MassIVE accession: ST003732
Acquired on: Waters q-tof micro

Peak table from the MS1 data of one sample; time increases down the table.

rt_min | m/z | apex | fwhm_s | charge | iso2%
4.07 | 738.532 | 2.2e3 | 2 | 1 | -
4.07 | 891.642 | 1.7e3 | 6 | - | -
4.07 | 765.547 | 1.1e4 | 1 | - | -
4.07 | 686.557 | 3.3e3 | 3 | 1 | -
4.07 | 726.508 | 3.1e3 | 2 | 1 | -
4.07 | 846.625 | 2.2e3 | 2 | - | -
4.07 | 840.577 | 1.4e3 | 2 | - | -
4.07 | 676.490 | 2.4e3 | 1 | 1 | -
4.07 | 781.552 | 2.2e3 | 3 | - | -
4.07 | 847.592 | 2.2e3 | 4 | - | -
4.08 | 831.571 | 9.8e3 | 10 | - | -
4.08 | 736.589 | 9.4e3 | 3 | 1 | -
4.08 | 846.602 | 4.1e3 | 4 | - | -
4.08 | 668.545 | 3.9e3 | 2 | 1 | 14
4.08 | 890.637 | 2.9e3 | 6 | - | -
4.08 | 861.603 | 2.2e3 | 5 | 1 | -
4.08 | 161.133 | 1.5e3 | 3 | - | -
4.08 | 720.590 | 1.5e3 | 1 | - | -
4.08 | 762.521 | 1.4e3 | 4 | - | -
4.08 | 826.570 | 1.4e3 | 3 | - | -
4.08 | 909.549 | 4.4e3 | 3 | - | -
4.08 | 768.547 | 3.6e3 | 2 | - | -
4.08 | 749.530 | 3.4e3 | 6 | 1 | -
4.08 | 780.587 | 2.2e3 | 2 | - | -
4.08 | 796.506 | 1.4e3 | 3 | - | -
4.08 | 719.551 | 9.1e3 | 1 | - | -
4.08 | 846.537 | 7.9e3 | 12 | - | -
4.08 | 556.532 | 5.3e3 | 3 | 1 | -
4.08 | 794.508 | 4.2e3 | 4 | - | -
4.08 | 818.602 | 4.1e3 | 5 | 1 | -
4.08 | 338.343 | 3.2e3 | 6 | - | -
4.08 | 676.498 | 2.3e3 | 2 | - | -
4.08 | 808.508 | 1.9e3 | 3 | - | -
4.08 | 848.541 | 1.8e3 | 5 | 1 | -
4.08 | 813.547 | 1.7e3 | 5 | - | -
4.08 | 774.525 | 1.6e3 | 4 | - | -
4.08 | 715.503 | 1.5e3 | 2 | - | -
4.08 | 368.394 | 1.5e3 | 2 | - | -
4.09 | 368.388 | 2.0e3 | 2 | - | -
4.09 | 831.696 | 1.4e3 | 2 | - | -
